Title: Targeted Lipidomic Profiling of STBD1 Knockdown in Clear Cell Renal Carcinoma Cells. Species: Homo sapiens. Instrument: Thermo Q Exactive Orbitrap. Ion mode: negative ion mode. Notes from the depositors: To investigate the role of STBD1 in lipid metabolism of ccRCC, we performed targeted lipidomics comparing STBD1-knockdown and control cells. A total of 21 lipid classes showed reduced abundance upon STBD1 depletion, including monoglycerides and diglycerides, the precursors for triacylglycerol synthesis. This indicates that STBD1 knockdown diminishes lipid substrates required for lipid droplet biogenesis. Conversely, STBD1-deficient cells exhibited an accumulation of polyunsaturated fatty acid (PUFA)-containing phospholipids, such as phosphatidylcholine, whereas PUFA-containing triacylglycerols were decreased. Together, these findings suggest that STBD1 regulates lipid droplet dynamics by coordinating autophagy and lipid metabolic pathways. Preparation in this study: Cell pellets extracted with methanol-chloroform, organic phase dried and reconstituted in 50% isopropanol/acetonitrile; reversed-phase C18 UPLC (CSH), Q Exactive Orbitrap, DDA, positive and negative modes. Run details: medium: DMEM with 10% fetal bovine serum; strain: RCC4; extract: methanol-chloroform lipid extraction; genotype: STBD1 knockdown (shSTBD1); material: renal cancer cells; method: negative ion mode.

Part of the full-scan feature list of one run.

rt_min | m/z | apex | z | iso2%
14.22 | 948.7760 | 3.1e4 | - | -
14.28 | 352.9116 | 1.5e4 | - | -
14.31 | 739.6588 | 9.7e4 | - | -
14.31 | 836.6458 | 8.3e4 | 1 | -
14.31 | 947.7732 | 4.0e4 | - | -
14.31 | 756.5885 | 3.7e4 | - | -
14.31 | 758.5869 | 3.4e4 | - | -
14.31 | 248.9838 | 3.2e4 | - | -
14.31 | 840.7907 | 1.7e4 | - | -
14.31 | 949.7775 | 1.4e4 | - | -
14.33 | 982.7935 | 1.7e5 | 1 | -
14.33 | 876.7080 | 1.1e5 | 1 | 49
14.33 | 972.7648 | 7.8e4 | - | -
14.33 | 974.7670 | 4.1e4 | - | -
14.33 | 869.7148 | 1.8e4 | - | -
14.33 | 741.8636 | 1.3e4 | - | -
14.36 | 708.6521 | 1.2e5 | - | -
14.36 | 636.8285 | 4.2e4 | - | -
14.36 | 605.8892 | 2.7e4 | - | -
14.36 | 521.9141 | 2.1e4 | 1 | -
14.36 | 956.7308 | 1.9e4 | - | -
14.36 | 910.7754 | 1.4e4 | - | -
14.36 | 854.8320 | 1.3e4 | - | -
14.36 | 314.2426 | 1.2e4 | - | -
14.39 | 650.6458 | 8.4e4 | - | -
14.39 | 980.7698 | 7.4e4 | 1 | -
14.39 | 785.5402 | 6.3e4 | 1 | -
14.39 | 808.6349 | 4.7e4 | - | -
14.39 | 775.5117 | 4.1e4 | - | -
14.39 | 788.5458 | 3.7e4 | 1 | -
14.39 | 778.5588 | 2.9e4 | - | -
14.39 | 604.8727 | 2.7e4 | - | -
14.39 | 784.8296 | 2.3e4 | - | -
14.39 | 395.9087 | 2.3e4 | - | -
14.39 | 708.8290 | 2.2e4 | - | -
14.39 | 213.0768 | 2.1e4 | - | -
14.39 | 328.9043 | 1.9e4 | - | -
14.39 | 619.4355 | 1.8e4 | - | -
14.39 | 835.8020 | 1.8e4 | - | -
14.39 | 511.8536 | 1.7e4 | - | -
